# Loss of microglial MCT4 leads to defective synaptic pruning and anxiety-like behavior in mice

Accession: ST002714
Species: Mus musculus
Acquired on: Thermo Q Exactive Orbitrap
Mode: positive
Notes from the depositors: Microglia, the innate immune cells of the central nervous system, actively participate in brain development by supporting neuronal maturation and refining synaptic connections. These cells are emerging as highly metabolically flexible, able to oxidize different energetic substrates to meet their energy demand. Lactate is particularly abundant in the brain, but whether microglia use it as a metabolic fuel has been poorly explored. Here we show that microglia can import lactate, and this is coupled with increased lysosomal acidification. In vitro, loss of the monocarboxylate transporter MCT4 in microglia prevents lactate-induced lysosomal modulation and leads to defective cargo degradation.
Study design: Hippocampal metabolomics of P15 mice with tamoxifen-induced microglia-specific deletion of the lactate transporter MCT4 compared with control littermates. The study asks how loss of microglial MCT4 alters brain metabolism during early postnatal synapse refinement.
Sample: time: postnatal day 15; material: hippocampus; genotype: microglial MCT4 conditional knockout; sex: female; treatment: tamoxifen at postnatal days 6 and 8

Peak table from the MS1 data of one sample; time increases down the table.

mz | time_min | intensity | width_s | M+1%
154.942 | 1.32 | 5.8e4 | 17 | -
181.123 | 1.32 | 4.4e4 | 6 | -
208.944 | 1.32 | 3.0e4 | 3 | -
230.890 | 1.33 | 5.6e4 | 25 | -
116.524 | 1.34 | 3.6e4 | 2 | -
68.993 | 1.35 | 2.6e5 | 3 | -
307.083 | 1.35 | 1.6e5 | 8 | -
110.017 | 1.35 | 1.4e5 | 3 | -
79.520 | 1.35 | 1.3e5 | 23 | -
167.977 | 1.35 | 5.2e4 | 26 | -
149.060 | 1.35 | 3.8e4 | 9 | -
140.982 | 1.35 | 3.5e4 | 9 | -
157.123 | 1.35 | 3.3e4 | 3 | -
98.060 | 1.35 | 2.6e4 | 4 | -
176.014 | 1.35 | 2.8e5 | 44 | -
120.981 | 1.35 | 2.8e5 | 7 | -
108.959 | 1.35 | 2.4e5 | 23 | -
142.962 | 1.35 | 1.9e5 | 28 | -
126.990 | 1.35 | 1.1e5 | 45 | -
134.973 | 1.35 | 8.4e4 | 32 | -
248.901 | 1.35 | 8.2e4 | 22 | -
114.961 | 1.35 | 7.0e4 | 53 | -
255.232 | 1.35 | 6.2e4 | 50 | -
131.969 | 1.35 | 5.1e4 | 15 | -
269.284 | 1.35 | 5.0e4 | 25 | -
241.216 | 1.35 | 4.1e4 | 6 | -
158.045 | 1.35 | 3.9e4 | 6 | -
213.979 | 1.35 | 3.8e4 | 13 | -
141.979 | 1.35 | 3.2e4 | 5 | -
139.112 | 1.35 | 3.1e4 | 8 | -
86.006 | 1.35 | 2.9e4 | 1 | -
129.066 | 1.35 | 2.6e4 | 6 | -
81.015 | 1.36 | 7.7e4 | 12 | -
118.968 | 1.36 | 7.6e4 | 27 | -
93.016 | 1.36 | 5.0e4 | 12 | -
126.537 | 1.36 | 3.3e4 | 4 | -
73.065 | 1.36 | 1.7e5 | 47 | -
118.943 | 1.36 | 1.1e5 | 25 | -
307.585 | 1.36 | 4.6e4 | 8 | -
138.991 | 1.36 | 3.2e4 | 6 | -
130.967 | 1.37 | 2.1e5 | 45 | -
100.033 | 1.37 | 2.1e5 | 16 | -
136.954 | 1.37 | 6.4e4 | 14 | -
138.986 | 1.37 | 5.4e4 | 24 | -
223.523 | 1.37 | 5.4e4 | 9 | -
135.970 | 1.37 | 5.4e4 | 14 | -
187.964 | 1.37 | 4.1e4 | 8 | -
123.117 | 1.37 | 3.7e4 | 12 | -
100.039 | 1.37 | 3.5e4 | 6 | -
111.538 | 1.37 | 3.5e4 | 3 | -
107.951 | 1.37 | 3.3e4 | 5 | -
136.076 | 1.37 | 3.1e4 | 4 | -
227.128 | 1.37 | 3.0e4 | 4 | -
92.522 | 1.38 | 3.2e5 | 50 | -
200.973 | 1.38 | 2.5e5 | 59 | -
75.055 | 1.38 | 2.3e5 | 69 | -
142.959 | 1.38 | 1.3e5 | 55 | -
116.972 | 1.38 | 1.1e5 | 25 | -
139.048 | 1.38 | 7.2e4 | 20 | -
100.024 | 1.38 | 5.5e4 | 29 | -
131.980 | 1.38 | 5.0e4 | 7 | -
125.003 | 1.38 | 4.6e4 | 7 | -
195.138 | 1.38 | 4.6e4 | 10 | -
141.965 | 1.38 | 4.4e4 | 5 | -
391.284 | 1.38 | 4.4e4 | 32 | -
125.961 | 1.38 | 3.4e4 | 9 | -
118.065 | 1.38 | 3.3e4 | 2 | -
225.132 | 1.38 | 3.0e4 | 6 | -
72.009 | 1.39 | 4.3e4 | 8 | -
133.975 | 1.39 | 1.1e5 | 14 | -
108.518 | 1.39 | 5.8e4 | 34 | -
151.938 | 1.39 | 5.6e4 | 26 | -
102.970 | 1.40 | 4.1e5 | 20 | -
90.948 | 1.40 | 2.9e5 | 26 | -
102.013 | 1.40 | 2.9e5 | 45 | -
157.974 | 1.40 | 2.4e5 | 26 | -
172.953 | 1.40 | 1.0e5 | 11 | -
298.878 | 1.40 | 9.6e4 | 8 | -
160.970 | 1.40 | 8.1e4 | 20 | -
158.973 | 1.40 | 6.7e4 | 25 | -
97.534 | 1.40 | 6.1e4 | 15 | -
120.966 | 1.40 | 5.1e4 | 20 | -
132.066 | 1.40 | 4.2e4 | 7 | -
172.019 | 1.40 | 4.0e4 | 13 | -
314.850 | 1.40 | 3.8e4 | 14 | -
87.092 | 1.40 | 3.8e4 | 3 | -
118.032 | 1.40 | 3.6e4 | 11 | -
131.011 | 1.40 | 3.4e4 | 2 | -
249.970 | 1.40 | 3.1e4 | 4 | -
151.076 | 1.40 | 3.0e4 | 8 | -
318.887 | 1.40 | 2.7e4 | 3 | -
131.969 | 1.40 | 5.2e4 | 4 | -
159.962 | 1.40 | 5.1e4 | 26 | -
94.521 | 1.40 | 3.6e4 | 7 | -
184.961 | 1.40 | 3.5e4 | 7 | -
211.169 | 1.40 | 2.6e4 | 2 | -
98.509 | 1.41 | 1.6e5 | 4 | -
110.016 | 1.41 | 1.5e5 | 5 | -
182.977 | 1.41 | 1.0e5 | 8 | -
127.076 | 1.41 | 9.8e4 | 61 | -
226.951 | 1.41 | 7.2e4 | 12 | -
109.101 | 1.41 | 7.1e4 | 21 | -
142.978 | 1.41 | 5.1e4 | 19 | -
94.547 | 1.41 | 5.1e4 | 15 | -
131.082 | 1.41 | 4.2e4 | 12 | -
104.532 | 1.41 | 3.7e4 | 5 | -
124.087 | 1.41 | 3.5e4 | 5 | -
74.975 | 1.41 | 2.8e4 | 3 | -
139.964 | 1.41 | 4.3e5 | 28 | -
90.009 | 1.41 | 2.4e5 | 4 | -
154.967 | 1.41 | 7.2e4 | 43 | -
147.990 | 1.41 | 4.8e4 | 28 | -
225.996 | 1.41 | 4.3e4 | 3 | -
173.117 | 1.41 | 4.2e4 | 25 | -
212.001 | 1.41 | 3.7e4 | 5 | -
181.123 | 1.41 | 3.6e4 | 5 | -
417.847 | 1.41 | 3.5e4 | 4 | -
100.112 | 1.41 | 3.5e4 | 3 | -
111.081 | 1.41 | 3.3e4 | 4 | -
111.055 | 1.41 | 3.1e4 | 2 | -
275.960 | 1.41 | 2.9e4 | 6 | -
100.014 | 1.42 | 5.7e4 | 31 | -
124.040 | 1.42 | 5.3e4 | 6 | -
88.525 | 1.42 | 4.6e4 | 14 | -
104.524 | 1.43 | 9.6e4 | 23 | -
143.963 | 1.43 | 3.8e4 | 4 | -
142.991 | 1.43 | 2.7e4 | 3 | -
114.967 | 1.44 | 3.8e5 | 55 | -
84.960 | 1.44 | 2.9e5 | 49 | -
269.247 | 1.44 | 3.0e4 | 4 | -
305.098 | 1.44 | 6.6e4 | 8 | -
124.544 | 1.44 | 5.4e4 | 2 | -
285.894 | 1.44 | 5.3e4 | 17 | -
189.477 | 1.44 | 4.1e4 | 3 | -
98.961 | 1.44 | 3.6e4 | 3 | -
106.992 | 1.44 | 3.5e4 | 18 | -
127.972 | 1.44 | 3.5e4 | 15 | -
116.524 | 1.44 | 3.3e4 | 4 | -
197.154 | 1.44 | 3.1e4 | 7 | -
107.951 | 1.44 | 2.9e4 | 3 | -
141.965 | 1.45 | 4.3e4 | 7 | -
169.123 | 1.45 | 4.2e4 | 6 | -
123.117 | 1.45 | 3.6e4 | 5 | -
157.123 | 1.45 | 2.7e4 | 3 | -
110.027 | 1.45 | 5.5e4 | 9 | -
83.536 | 1.46 | 6.6e4 | 45 | -
117.028 | 1.46 | 4.7e4 | 7 | -
97.065 | 1.46 | 4.6e4 | 17 | -
88.953 | 1.46 | 3.2e4 | 9 | -
72.045 | 1.46 | 3.0e4 | 3 | -
168.963 | 1.46 | 3.0e4 | 2 | -
213.018 | 1.46 | 2.7e4 | 2 | -
105.520 | 1.47 | 8.2e4 | 10 | -
204.967 | 1.47 | 5.1e4 | 21 | -
159.055 | 1.47 | 3.9e4 | 3 | -
124.544 | 1.48 | 4.9e4 | 2 | -
111.023 | 1.48 | 7.3e4 | 4 | -
112.520 | 1.48 | 5.9e4 | 1 | -
115.017 | 1.48 | 3.1e4 | 4 | -
236.907 | 1.49 | 1.5e5 | 23 | -
123.049 | 1.49 | 1.3e5 | 16 | -
182.978 | 1.49 | 1.0e5 | 12 | -
283.263 | 1.49 | 9.9e4 | 67 | -
155.107 | 1.49 | 9.6e4 | 33 | -
276.897 | 1.49 | 8.1e4 | 25 | -
260.011 | 1.49 | 3.3e4 | 2 | -
224.996 | 1.49 | 2.8e4 | 3 | -
245.945 | 1.49 | 2.7e4 | 2 | -
154.984 | 1.49 | 1.6e5 | 10 | -
162.008 | 1.49 | 8.8e4 | 18 | -
101.528 | 1.49 | 7.7e4 | 33 | -
289.927 | 1.49 | 7.6e4 | 22 | -
314.850 | 1.49 | 4.9e4 | 8 | -
97.076 | 1.49 | 4.6e4 | 8 | -
211.132 | 1.49 | 3.9e4 | 5 | -
187.964 | 1.49 | 3.8e4 | 8 | -
103.532 | 1.49 | 3.5e4 | 2 | -
157.029 | 1.49 | 3.3e4 | 3 | -
150.050 | 1.50 | 5.9e4 | 8 | -
247.965 | 1.50 | 2.8e4 | 5 | -
113.060 | 1.51 | 1.1e5 | 59 | -
241.216 | 1.51 | 3.9e4 | 18 | -
319.114 | 1.51 | 3.8e4 | 5 | -
275.960 | 1.51 | 3.6e4 | 3 | -
70.065 | 1.51 | 3.4e4 | 3 | -
129.979 | 1.51 | 4.6e5 | 54 | -
126.972 | 1.51 | 2.5e5 | 54 | -
140.962 | 1.51 | 9.3e4 | 28 | -
146.962 | 1.51 | 8.5e4 | 29 | -
128.020 | 1.51 | 6.8e4 | 23 | -
339.904 | 1.51 | 6.2e4 | 13 | -
101.509 | 1.51 | 5.9e4 | 34 | -
180.160 | 1.51 | 4.6e4 | 27 | -
220.891 | 1.51 | 4.3e4 | 8 | -
179.991 | 1.51 | 4.1e4 | 9 | -
155.071 | 1.51 | 3.6e4 | 15 | -
100.039 | 1.51 | 3.3e4 | 5 | -
417.847 | 1.51 | 3.3e4 | 3 | -
141.994 | 1.51 | 2.9e4 | 5 | -
271.916 | 1.52 | 4.2e5 | 17 | -
170.985 | 1.52 | 3.7e5 | 31 | -
68.993 | 1.52 | 3.5e5 | 15 | -
90.977 | 1.52 | 3.1e5 | 15 | -
154.984 | 1.52 | 1.8e5 | 5 | -
132.975 | 1.52 | 1.4e5 | 54 | -
115.075 | 1.52 | 8.5e4 | 53 | -
107.529 | 1.52 | 7.6e4 | 4 | -
305.900 | 1.52 | 7.4e4 | 14 | -
235.960 | 1.52 | 7.0e4 | 15 | -
115.029 | 1.52 | 6.3e4 | 11 | -
161.970 | 1.52 | 6.1e4 | 27 | -
331.915 | 1.52 | 5.6e4 | 17 | -
77.043 | 1.52 | 5.2e4 | 28 | -
217.105 | 1.52 | 4.9e4 | 15 | -
178.549 | 1.52 | 4.7e4 | 13 | -
172.019 | 1.52 | 3.8e4 | 5 | -
136.076 | 1.52 | 3.8e4 | 5 | -
129.091 | 1.52 | 3.7e4 | 12 | -
138.055 | 1.52 | 3.6e4 | 10 | -
194.022 | 1.52 | 3.5e4 | 2 | -
405.010 | 1.52 | 3.3e4 | 2 | -
78.500 | 1.52 | 3.3e4 | 5 | -
100.112 | 1.52 | 3.1e4 | 9 | -
315.064 | 1.52 | 3.0e4 | 2 | -
116.524 | 1.52 | 4.1e4 | 5 | -
132.531 | 1.52 | 4.0e4 | 12 | -
197.993 | 1.52 | 4.0e4 | 11 | -
98.961 | 1.52 | 3.6e4 | 2 | -
72.937 | 1.53 | 2.7e5 | 54 | -
168.920 | 1.53 | 6.5e4 | 21 | -
125.964 | 1.53 | 4.8e4 | 31 | -
318.887 | 1.53 | 2.8e4 | 3 | -
77.999 | 1.54 | 6.2e5 | 14 | -
120.015 | 1.54 | 4.1e4 | 8 | -
106.992 | 1.54 | 3.2e4 | 3 | -
325.043 | 1.54 | 3.1e4 | 4 | -
117.982 | 1.55 | 4.4e4 | 11 | -
103.532 | 1.55 | 2.9e4 | 3 | -
139.982 | 1.56 | 4.8e5 | 41 | -
114.972 | 1.56 | 2.2e5 | 54 | -
111.023 | 1.56 | 9.9e4 | 8 | -
112.510 | 1.56 | 4.5e4 | 4 | -
169.123 | 1.56 | 4.1e4 | 11 | -
141.965 | 1.56 | 4.1e4 | 4 | -
123.117 | 1.56 | 3.9e4 | 5 | -
121.101 | 1.56 | 3.6e4 | 12 | -
315.064 | 1.56 | 3.6e4 | 6 | -
171.993 | 1.57 | 4.7e5 | 42 | -
287.889 | 1.57 | 3.4e5 | 22 | -
148.977 | 1.57 | 2.7e5 | 31 | -
176.972 | 1.57 | 2.6e5 | 32 | -
182.977 | 1.57 | 1.2e5 | 7 | -
126.956 | 1.57 | 5.2e4 | 44 | -
115.980 | 1.57 | 5.0e4 | 27 | -
131.969 | 1.57 | 4.7e4 | 7 | -
170.563 | 1.57 | 4.7e4 | 13 | -
77.001 | 1.57 | 4.4e4 | 10 | -
254.949 | 1.57 | 4.3e4 | 29 | -
133.927 | 1.57 | 4.0e4 | 4 | -
227.201 | 1.57 | 3.8e4 | 10 | -
154.059 | 1.57 | 3.7e4 | 4 | -
140.992 | 1.57 | 3.6e4 | 7 | -
227.128 | 1.57 | 3.5e4 | 8 | -
112.956 | 1.57 | 3.3e4 | 4 | -
199.076 | 1.57 | 3.1e4 | 7 | -
70.065 | 1.57 | 2.8e4 | 2 | -
183.989 | 1.57 | 6.6e5 | 57 | 8
199.988 | 1.57 | 6.6e5 | 47 | -
242.100 | 1.57 | 2.1e5 | 12 | -
181.988 | 1.57 | 1.9e5 | 50 | -
84.056 | 1.57 | 1.6e5 | 67 | -
236.939 | 1.57 | 1.4e5 | 33 | -
304.893 | 1.57 | 1.2e5 | 6 | -
113.036 | 1.57 | 5.4e4 | 14 | -
326.920 | 1.57 | 4.9e4 | 12 | -
119.957 | 1.57 | 4.5e4 | 3 | -
211.132 | 1.57 | 4.2e4 | 7 | -
195.138 | 1.57 | 3.9e4 | 13 | -
417.847 | 1.57 | 3.3e4 | 5 | -
125.973 | 1.57 | 3.3e4 | 2 | -
100.513 | 1.57 | 3.2e4 | 4 | -
87.055 | 1.57 | 3.2e4 | 6 | -
249.970 | 1.57 | 3.2e4 | 2 | -
197.154 | 1.57 | 3.0e4 | 2 | -
197.001 | 1.58 | 1.1e5 | 28 | -
100.932 | 1.58 | 9.0e4 | 29 | -
143.082 | 1.58 | 5.5e4 | 23 | -
173.985 | 1.58 | 4.5e4 | 23 | -
143.963 | 1.58 | 4.2e4 | 3 | -
128.046 | 1.58 | 3.6e4 | 10 | -
382.837 | 1.58 | 3.4e4 | 4 | -
152.057 | 1.58 | 3.0e4 | 6 | -
98.071 | 1.58 | 2.7e4 | 2 | -
158.036 | 1.59 | 9.9e4 | 7 | -
112.520 | 1.59 | 6.2e4 | 9 | -
210.933 | 1.59 | 3.7e4 | 8 | -
140.982 | 1.59 | 3.6e4 | 11 | -
157.123 | 1.59 | 3.4e4 | 9 | -
211.169 | 1.59 | 3.0e4 | 7 | -
186.956 | 1.59 | 4.2e5 | 44 | -
209.946 | 1.59 | 1.9e5 | 15 | -
110.017 | 1.59 | 1.7e5 | 7 | -
154.985 | 1.59 | 1.7e5 | 5 | -
182.994 | 1.59 | 1.1e5 | 22 | -
155.001 | 1.59 | 5.2e4 | 9 | -
212.001 | 1.59 | 4.0e4 | 6 | -
196.039 | 1.59 | 3.8e4 | 2 | -
129.959 | 1.59 | 3.0e4 | 5 | -
104.512 | 1.59 | 2.9e4 | 3 | -
124.544 | 1.61 | 2.7e4 | 3 | -
133.975 | 1.61 | 8.1e4 | 2 | -
100.051 | 1.61 | 4.4e4 | 30 | -
229.975 | 1.61 | 4.2e4 | 10 | -
307.585 | 1.61 | 3.5e4 | 3 | -
213.185 | 1.61 | 2.7e4 | 3 | -
97.029 | 1.62 | 4.2e4 | 6 | -
325.043 | 1.62 | 3.3e4 | 2 | -
190.979 | 1.62 | 2.9e4 | 3 | -
107.518 | 1.62 | 6.0e4 | 25 | -
199.169 | 1.63 | 3.0e4 | 4 | -
195.099 | 1.63 | 2.9e4 | 3 | -
114.964 | 1.63 | 4.3e5 | 55 | 11
224.128 | 1.63 | 3.9e5 | 8 | -
113.968 | 1.63 | 1.4e5 | 19 | -
130.978 | 1.63 | 6.3e4 | 28 | -
183.982 | 1.63 | 5.9e4 | 5 | -
141.965 | 1.63 | 4.0e4 | 4 | -
235.960 | 1.63 | 3.6e4 | 2 | -
202.108 | 1.63 | 3.4e4 | 3 | -
269.248 | 1.64 | 2.9e4 | 4 | -
99.516 | 1.64 | 2.8e4 | 2 | -
69.070 | 1.65 | 2.6e4 | 3 | -
215.016 | 1.66 | 1.3e5 | 4 | -
98.509 | 1.66 | 1.2e5 | 1 | -
95.086 | 1.66 | 8.2e4 | 30 | -
225.132 | 1.66 | 5.6e4 | 8 | -
111.081 | 1.66 | 3.9e4 | 3 | -
305.098 | 1.66 | 2.6e5 | 2 | -
322.077 | 1.66 | 1.8e5 | 2 | -
287.980 | 1.66 | 1.0e5 | 5 | -
133.975 | 1.66 | 9.8e4 | 6 | -
327.080 | 1.66 | 9.7e4 | 1 | -
405.010 | 1.66 | 4.2e4 | 5 | -
115.029 | 1.66 | 4.0e4 | 3 | -
201.029 | 1.66 | 3.5e4 | 2 | -
200.526 | 1.67 | 7.2e4 | 2 | -
209.015 | 1.67 | 4.2e4 | 1 | -
109.065 | 1.67 | 3.4e4 | 3 | -
98.509 | 1.67 | 1.2e5 | 6 | -
169.086 | 1.67 | 9.6e4 | 13 | -
146.165 | 1.67 | 8.3e4 | 3 | -
384.115 | 1.67 | 8.0e4 | 2 | -
608.089 | 1.67 | 5.0e4 | 25 | -
141.953 | 1.67 | 4.9e4 | 4 | -
78.500 | 1.67 | 3.9e4 | 3 | -
318.887 | 1.67 | 3.5e4 | 2 | -
183.138 | 1.67 | 3.5e4 | 3 | -
123.041 | 1.68 | 3.7e5 | 8 | -
72.937 | 1.68 | 2.5e5 | 7 | -
247.167 | 1.68 | 2.3e5 | 1 | -
102.030 | 1.68 | 1.1e5 | 6 | -
113.007 | 1.68 | 1.1e5 | 3 | -
182.977 | 1.68 | 1.1e5 | 15 | -
141.091 | 1.68 | 1.0e5 | 60 | -
182.979 | 1.68 | 9.7e4 | 5 | -
140.069 | 1.68 | 8.0e4 | 6 | -
177.980 | 1.68 | 5.8e4 | 28 | -
124.039 | 1.68 | 5.7e4 | 26 | -
173.001 | 1.68 | 5.4e4 | 14 | -
172.153 | 1.68 | 5.1e4 | 3 | -
182.996 | 1.68 | 4.7e4 | 17 | -
164.136 | 1.68 | 4.3e4 | 21 | -
170.961 | 1.68 | 4.1e4 | 11 | -
132.102 | 1.68 | 3.8e4 | 2 | -
144.066 | 1.68 | 3.5e4 | 6 | -
132.066 | 1.68 | 3.3e4 | 9 | -
115.964 | 1.69 | 3.8e5 | 48 | -
208.133 | 1.69 | 3.0e5 | 1 | -
110.017 | 1.69 | 2.7e5 | 1 | -
151.036 | 1.69 | 2.2e5 | 5 | 16
189.124 | 1.69 | 2.0e5 | 1 | -
98.515 | 1.69 | 1.1e5 | 5 | -
94.546 | 1.69 | 1.1e5 | 9 | -
112.519 | 1.69 | 6.2e4 | 5 | -
173.079 | 1.69 | 6.0e4 | 4 | -
125.038 | 1.69 | 5.3e4 | 16 | -
160.984 | 1.69 | 4.1e4 | 5 | -
140.992 | 1.69 | 3.5e4 | 6 | -
70.013 | 1.69 | 6.4e5 | 2 | -
68.993 | 1.69 | 4.2e5 | 5 | -
94.547 | 1.69 | 5.6e4 | 3 | -
82.019 | 1.69 | 3.4e4 | 3 | -
119.523 | 1.69 | 3.2e4 | 2 | -
391.284 | 1.69 | 3.2e4 | 5 | -
100.112 | 1.70 | 8.6e4 | 3 | -
131.979 | 1.70 | 6.6e4 | 10 | -
110.016 | 1.70 | 3.5e5 | 5 | -
136.062 | 1.70 | 2.6e5 | 2 | -
247.129 | 1.70 | 1.2e5 | 1 | -
125.071 | 1.70 | 9.7e4 | 19 | -
